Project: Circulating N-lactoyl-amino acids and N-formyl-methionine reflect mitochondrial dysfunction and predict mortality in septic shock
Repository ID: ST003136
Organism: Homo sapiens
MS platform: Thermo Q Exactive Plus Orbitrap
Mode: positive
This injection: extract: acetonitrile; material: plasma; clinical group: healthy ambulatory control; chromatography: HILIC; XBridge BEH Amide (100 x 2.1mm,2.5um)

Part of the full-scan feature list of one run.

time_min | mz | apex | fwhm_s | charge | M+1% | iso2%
5.13 | 114.055 | 4.0e5 | 14 | - | - | -
5.13 | 86.060 | 3.4e5 | 29 | - | - | -
5.13 | 159.076 | 2.6e5 | 6 | - | - | -
5.13 | 186.076 | 2.5e5 | 7 | - | - | -
5.13 | 626.352 | 2.2e5 | 5 | - | - | -
5.13 | 133.059 | 2.0e5 | 12 | - | - | -
5.13 | 238.155 | 1.8e5 | 6 | - | - | -
5.13 | 209.083 | 1.7e5 | 10 | - | - | -
5.13 | 221.113 | 1.6e5 | 15 | - | - | -
5.13 | 203.068 | 1.6e5 | 8 | - | - | -
5.13 | 504.206 | 1.4e5 | 7 | - | - | -
5.13 | 196.082 | 1.4e5 | 9 | - | - | -
5.13 | 221.025 | 1.3e5 | 17 | - | - | -
5.13 | 241.129 | 1.1e5 | 7 | - | - | -
5.13 | 220.118 | 1.1e5 | 8 | - | - | -
5.13 | 103.050 | 1.1e5 | 17 | - | - | -
5.13 | 95.060 | 9.4e4 | 13 | - | - | -
5.15 | 204.087 | 6.5e5 | 7 | - | - | -
5.15 | 119.016 | 6.4e5 | 8 | - | - | -
5.15 | 80.948 | 4.0e5 | 10 | - | - | -
5.15 | 197.053 | 3.0e5 | 15 | - | - | -
5.15 | 150.077 | 2.4e5 | 6 | - | - | -
5.15 | 99.044 | 1.8e5 | 13 | - | - | -
5.15 | 87.044 | 1.8e5 | 9 | - | - | -
5.15 | 113.071 | 1.2e5 | 8 | - | - | -
5.15 | 178.086 | 1.1e5 | 6 | - | - | -
5.15 | 184.072 | 9.0e4 | 5 | - | - | -
5.15 | 183.077 | 6.7e4 | 8 | - | - | -
5.15 | 346.009 | 4.7e4 | 6 | - | - | -
5.17 | 161.092 | 9.0e5 | 6 | - | - | -
5.17 | 163.060 | 6.7e5 | 10 | - | - | -
5.17 | 128.071 | 5.6e5 | 19 | - | - | -
5.17 | 89.042 | 5.2e5 | 9 | - | - | -
5.17 | 294.100 | 4.8e5 | 6 | - | - | -
5.17 | 111.055 | 4.1e5 | 15 | - | - | -
5.17 | 151.070 | 4.1e5 | 10 | - | - | -
5.17 | 109.029 | 3.9e5 | 10 | - | - | -
5.17 | 133.032 | 3.7e5 | 10 | - | - | -
5.17 | 175.071 | 3.3e5 | 5 | - | - | -
5.17 | 386.146 | 2.8e5 | 9 | - | - | -
5.17 | 158.045 | 2.7e5 | 5 | - | - | -
5.17 | 184.133 | 2.4e5 | 6 | - | - | -
5.17 | 192.069 | 2.2e5 | 6 | - | - | -
5.17 | 340.113 | 2.2e5 | 6 | - | - | -
5.17 | 116.112 | 2.2e5 | 5 | - | - | -
5.17 | 429.172 | 2.1e5 | 8 | - | - | -
5.17 | 317.127 | 2.0e5 | 5 | - | - | -
5.17 | 137.079 | 1.8e5 | 12 | - | - | -
5.17 | 123.055 | 1.8e5 | 14 | - | - | -
5.17 | 96.044 | 1.7e5 | 17 | - | - | -
5.17 | 203.113 | 1.7e5 | 8 | - | - | -
5.17 | 104.053 | 1.6e5 | 7 | - | - | -
5.17 | 320.126 | 1.6e5 | 5 | - | - | -
5.17 | 470.238 | 1.5e5 | 7 | - | - | -
5.17 | 177.033 | 1.2e5 | 6 | - | - | -
5.17 | 392.166 | 1.1e5 | 8 | - | - | -
5.17 | 185.103 | 1.1e5 | 10 | - | - | -
5.17 | 238.074 | 1.1e5 | 7 | - | - | -
5.17 | 782.568 | 9.8e4 | 16 | - | - | -
5.17 | 203.071 | 7.4e4 | 6 | - | - | -
5.17 | 141.041 | 6.3e4 | 10 | - | - | -
5.19 | 127.039 | 9.5e5 | 10 | 1 | 7 | -
5.19 | 132.065 | 4.4e5 | 3 | - | - | -
5.19 | 120.081 | 4.3e5 | 16 | - | - | -
5.19 | 130.050 | 4.0e5 | 20 | - | - | -
5.19 | 360.149 | 2.9e5 | 6 | - | - | -
5.19 | 625.097 | 2.5e5 | 7 | 1 | 27 | -
5.19 | 589.298 | 2.2e5 | 5 | - | - | -
5.19 | 102.045 | 2.2e5 | 10 | - | - | -
5.19 | 239.106 | 2.1e5 | 12 | - | - | -
5.19 | 620.141 | 2.0e5 | 6 | - | - | -
5.19 | 458.201 | 1.6e5 | 5 | - | - | -
5.19 | 584.342 | 1.6e5 | 5 | - | - | -
5.19 | 246.144 | 1.5e5 | 6 | - | - | -
5.19 | 169.080 | 1.3e5 | 10 | - | - | -
5.19 | 209.064 | 1.2e5 | 10 | - | - | -
5.19 | 81.033 | 1.1e5 | 9 | - | - | -
5.19 | 293.097 | 1.1e5 | 9 | - | - | -
5.19 | 366.170 | 1.0e5 | 6 | - | - | -
5.19 | 759.572 | 9.0e4 | 19 | - | - | -
5.19 | 115.039 | 6.6e4 | 13 | - | - | -
5.19 | 404.156 | 6.5e4 | 8 | - | - | -
5.19 | 142.050 | 6.5e4 | 6 | - | - | -
5.19 | 148.060 | 6.3e4 | 8 | - | - | -
5.21 | 144.065 | 7.2e5 | 15 | 1 | 8 | 9
5.21 | 168.096 | 5.4e5 | 13 | - | - | -
5.21 | 188.092 | 1.2e5 | 13 | - | - | -
5.21 | 519.101 | 1.1e5 | 9 | - | - | -
5.23 | 317.056 | 7.3e5 | 19 | 1 | 12 | -
5.23 | 80.049 | 6.6e5 | 26 | 1 | 6 | -
5.23 | 203.045 | 5.0e5 | 7 | - | - | -
5.23 | 194.118 | 4.2e5 | 28 | - | - | -
5.23 | 281.113 | 3.4e5 | 6 | - | - | -
5.23 | 201.030 | 3.0e5 | 5 | - | - | -
5.23 | 74.060 | 2.5e5 | 12 | - | - | -
5.23 | 82.945 | 1.8e5 | 9 | - | - | -
5.23 | 105.068 | 1.7e5 | 8 | - | - | -
5.23 | 409.112 | 1.7e5 | 10 | - | - | -
5.23 | 179.048 | 1.6e5 | 5 | - | - | -
5.23 | 165.058 | 1.5e5 | 7 | - | - | -
5.23 | 218.139 | 1.3e5 | 9 | - | - | -
5.23 | 281.164 | 1.2e5 | 7 | - | - | -
5.23 | 203.102 | 1.2e5 | 13 | - | - | -
5.23 | 421.150 | 1.0e5 | 5 | - | - | -
5.23 | 79.042 | 9.5e4 | 6 | - | - | -
5.23 | 390.137 | 8.2e4 | 6 | - | - | -
5.23 | 415.132 | 7.0e4 | 8 | - | - | -
5.23 | 783.570 | 6.4e4 | 15 | - | - | -
5.23 | 82.065 | 5.9e4 | 6 | - | - | -
5.23 | 146.980 | 4.2e4 | 14 | - | - | -
5.25 | 268.051 | 4.2e5 | 5 | - | - | -
5.25 | 81.045 | 2.3e5 | 11 | - | - | -
5.25 | 127.032 | 2.2e5 | 5 | - | - | -
5.25 | 283.140 | 2.0e5 | 5 | - | - | -
5.25 | 349.150 | 1.9e5 | 6 | - | - | -
5.25 | 326.123 | 1.9e5 | 6 | - | - | -
5.25 | 359.036 | 1.7e5 | 5 | - | - | -
5.25 | 231.093 | 1.6e5 | 5 | - | - | -
5.25 | 164.092 | 1.5e5 | 8 | - | - | -
5.25 | 147.113 | 1.3e5 | 11 | - | - | -
5.25 | 254.100 | 1.2e5 | 6 | - | - | -
5.25 | 226.071 | 1.1e5 | 5 | - | - | -
5.25 | 97.040 | 1.1e5 | 40 | - | - | -
5.25 | 337.142 | 1.0e5 | 15 | - | - | -
5.25 | 202.958 | 9.1e4 | 10 | - | - | -
5.25 | 85.040 | 9.0e4 | 22 | - | - | -
5.25 | 760.582 | 8.0e4 | 13 | - | - | -
5.25 | 115.087 | 6.9e4 | 14 | - | - | -
5.25 | 139.050 | 6.7e4 | 15 | - | - | -
5.25 | 232.118 | 6.5e4 | 6 | - | - | -
5.25 | 152.071 | 6.3e4 | 13 | - | - | -
5.25 | 172.072 | 5.7e4 | 15 | - | - | -
5.25 | 501.198 | 5.5e4 | 8 | - | - | -
5.25 | 172.097 | 4.5e4 | 12 | - | - | -
5.25 | 195.088 | 4.3e4 | 7 | - | - | -
5.25 | 205.086 | 3.9e4 | 17 | - | - | -
5.27 | 263.074 | 8.3e5 | 8 | 1 | 8 | -
5.27 | 127.050 | 6.8e5 | 7 | - | - | -
5.27 | 413.141 | 5.2e5 | 5 | - | - | -
5.27 | 190.107 | 4.3e5 | 8 | - | - | -
5.27 | 156.077 | 3.8e5 | 18 | - | - | -
5.27 | 382.089 | 3.2e5 | 6 | 1 | 22 | -
5.27 | 189.123 | 3.1e5 | 6 | - | - | -
5.27 | 84.044 | 2.9e5 | 25 | - | - | -
5.27 | 191.103 | 2.5e5 | 7 | - | - | -
5.27 | 74.096 | 2.5e5 | 32 | - | - | -
5.27 | 146.092 | 2.4e5 | 7 | - | - | -
5.27 | 258.108 | 1.8e5 | 5 | - | - | -
5.27 | 244.092 | 1.5e5 | 6 | - | - | -
5.27 | 208.118 | 1.4e5 | 7 | - | - | -
5.27 | 185.098 | 1.2e5 | 5 | - | - | -
5.27 | 180.069 | 1.2e5 | 7 | - | - | -
5.27 | 194.102 | 1.1e5 | 15 | - | - | -
5.27 | 107.049 | 1.0e5 | 8 | - | - | -
5.27 | 266.075 | 8.8e4 | 6 | - | - | -
5.27 | 136.062 | 8.8e4 | 17 | - | - | -
5.27 | 161.038 | 7.9e4 | 7 | - | - | -
5.27 | 374.056 | 6.7e4 | 5 | - | - | -
5.27 | 784.582 | 6.1e4 | 13 | - | - | -
5.27 | 119.085 | 5.6e4 | 18 | - | - | -
5.27 | 98.071 | 5.4e4 | 19 | - | - | -
5.27 | 73.028 | 5.0e4 | 7 | - | - | -
5.27 | 172.133 | 4.6e4 | 9 | - | - | -
5.27 | 154.086 | 4.2e4 | 11 | - | - | -
5.29 | 262.128 | 9.1e5 | 6 | 1 | 11 | -
5.29 | 160.097 | 8.4e5 | 11 | - | - | -
5.29 | 318.095 | 7.8e5 | 6 | 1 | 11 | -
5.29 | 114.066 | 6.1e5 | 35 | - | - | -
5.29 | 285.156 | 6.1e5 | 6 | - | - | -
5.29 | 191.017 | 5.6e5 | 6 | - | - | -
5.29 | 334.139 | 4.3e5 | 5 | - | - | -
5.29 | 205.118 | 3.9e5 | 7 | - | - | -
5.29 | 198.124 | 2.7e5 | 6 | - | - | -
5.29 | 307.138 | 2.3e5 | 6 | - | - | -
5.29 | 324.115 | 2.1e5 | 6 | - | - | -
5.29 | 268.148 | 2.0e5 | 5 | - | - | -
5.29 | 162.104 | 1.9e5 | 6 | - | - | -
5.29 | 110.071 | 1.8e5 | 16 | - | - | -
5.29 | 244.118 | 1.7e5 | 6 | - | - | -
5.29 | 234.133 | 1.7e5 | 4 | - | - | -
5.29 | 202.101 | 1.6e5 | 5 | - | - | -
5.29 | 245.149 | 1.6e5 | 27 | - | - | -
5.29 | 249.085 | 1.4e5 | 7 | - | - | -
5.29 | 216.123 | 1.1e5 | 8 | - | - | -
5.29 | 170.092 | 9.6e4 | 21 | - | - | -
5.29 | 232.129 | 9.6e4 | 5 | - | - | -
5.29 | 184.085 | 9.6e4 | 9 | - | - | -
5.29 | 227.103 | 8.7e4 | 12 | - | - | -
5.29 | 316.170 | 8.2e4 | 7 | - | - | -
5.29 | 288.087 | 7.4e4 | 8 | - | - | -
5.29 | 112.050 | 6.9e4 | 15 | - | - | -
5.29 | 72.044 | 6.5e4 | 21 | - | - | -
5.29 | 210.073 | 5.8e4 | 6 | - | - | -
5.29 | 206.102 | 5.7e4 | 6 | - | - | -
5.29 | 265.104 | 4.7e4 | 5 | - | - | -
5.29 | 279.159 | 4.2e4 | 11 | - | - | -
5.31 | 114.091 | 9.6e5 | 12 | 1 | 10 | -
5.31 | 120.065 | 7.6e5 | 14 | - | - | -
5.31 | 202.068 | 6.9e5 | 9 | 1 | 7 | -
5.31 | 245.161 | 3.2e5 | 6 | - | - | -
